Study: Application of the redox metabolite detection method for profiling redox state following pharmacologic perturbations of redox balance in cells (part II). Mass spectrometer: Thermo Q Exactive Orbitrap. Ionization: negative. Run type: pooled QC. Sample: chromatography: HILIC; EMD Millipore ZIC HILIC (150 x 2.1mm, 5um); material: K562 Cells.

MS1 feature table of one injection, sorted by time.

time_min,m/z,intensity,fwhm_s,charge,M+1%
4.95,395.022,1.2e5,11,-,-
4.95,460.970,1.1e5,9,-,-
4.95,245.078,1.1e5,12,-,-
4.95,394.916,1.1e5,11,-,-
4.95,216.030,9.3e4,17,-,-
4.95,242.176,8.1e4,11,-,-
4.95,689.189,6.3e4,24,-,-
4.99,196.041,3.6e5,17,-,-
4.99,80.965,2.8e5,30,-,-
4.99,187.022,2.7e5,19,-,-
4.99,180.993,2.4e5,15,-,-
4.99,316.040,2.2e5,17,-,-
4.99,463.921,2.0e5,13,-,-
4.99,123.009,1.9e5,19,-,-
4.99,446.955,1.7e5,9,-,-
4.99,211.010,1.6e5,15,-,-
4.99,275.034,1.4e5,4,-,-
4.99,363.024,1.3e5,15,-,-
4.99,336.021,1.0e5,6,-,-
4.99,248.003,1.0e5,9,-,-
4.99,84.443,9.0e4,17,-,-
4.99,80.891,7.7e4,9,-,-
4.99,84.009,7.7e4,9,-,-
4.99,675.173,6.6e4,11,-,-
4.99,232.008,6.4e4,11,-,-
4.99,220.008,6.4e4,15,-,-
5.02,748.981,3.7e5,15,-,-
5.02,282.252,2.5e5,46,-,-
5.02,729.998,2.2e5,19,-,-
5.02,122.001,2.2e5,19,-,-
5.02,76.970,2.1e5,76,-,-
5.02,158.998,2.1e5,13,-,-
5.02,385.979,1.5e5,25,-,-
5.02,820.575,1.5e5,22,-,-
5.02,205.160,1.5e5,157,-,-
5.02,762.970,1.4e5,13,-,-
5.02,290.013,1.4e5,12,-,-
5.02,400.950,1.2e5,12,-,-
5.02,171.023,1.1e5,13,-,-
5.02,74.991,8.1e4,24,-,-
5.02,155.108,7.9e4,9,-,-
5.02,96.978,7.6e4,17,-,-
5.02,464.917,7.4e4,13,-,-
5.02,261.010,6.8e4,15,-,-
5.02,499.971,6.2e4,15,-,-
5.02,233.016,4.6e4,9,-,-
5.04,311.995,1.2e5,23,-,-
5.06,103.040,3.7e5,17,-,-
5.06,802.934,2.7e5,26,-,-
5.06,278.013,2.6e5,21,-,-
5.06,80.780,2.0e5,15,-,-
5.06,363.012,1.7e5,16,-,-
5.06,297.153,1.7e5,52,-,-
5.06,80.779,1.7e5,17,-,-
5.06,279.233,1.2e5,42,-,-
5.06,94.996,6.8e4,9,-,-
5.06,340.985,5.9e4,9,-,-
5.06,328.046,5.2e4,13,-,-
5.08,574.082,9.4e4,22,-,-
5.09,87.045,2.4e5,226,-,-
5.09,130.087,2.2e5,6,-,-
5.09,770.963,1.9e5,19,-,-
5.09,214.010,1.6e5,22,-,-
5.09,297.048,1.6e5,22,-,-
5.09,154.981,1.4e5,19,-,-
5.09,144.111,1.0e5,19,-,-
5.09,193.008,9.4e4,9,-,-
5.09,103.999,9.3e4,15,-,-
5.09,75.009,9.0e4,24,-,-
5.09,229.980,7.7e4,7,-,-
5.09,596.064,7.7e4,15,-,-
5.09,84.444,7.4e4,9,-,-
5.09,174.002,4.9e4,9,-,-
5.09,366.995,4.5e4,13,-,-
5.09,529.019,4.4e4,13,-,-
5.13,362.975,1.7e5,11,-,-
5.13,555.023,1.6e5,15,-,-
5.13,284.268,1.3e5,17,-,-
5.13,366.002,1.0e5,18,-,-
5.13,137.036,9.3e4,6,-,-
5.13,123.015,8.3e4,13,-,-
5.13,102.056,7.4e4,13,-,-
5.13,402.974,5.6e4,11,-,-
5.13,531.943,5.3e4,11,-,-
5.13,129.039,4.4e4,11,-,-
5.13,460.924,4.4e4,15,-,-
5.17,425.989,2.6e5,19,1,25
5.17,91.040,1.9e5,13,-,-
5.17,294.180,1.1e5,44,-,-
5.17,171.067,8.8e4,24,-,-
5.17,223.029,8.4e4,10,-,-
5.17,200.174,6.2e4,9,-,-
5.17,299.035,5.6e4,17,-,-
5.17,804.932,4.8e4,9,-,-
5.17,185.118,4.5e4,11,-,-
5.17,298.157,4.4e4,15,-,-
5.19,460.331,4.4e4,28,-,-
5.20,424.968,2.7e5,21,-,-
5.20,250.145,1.2e5,24,-,-
5.20,490.940,1.1e5,17,-,-
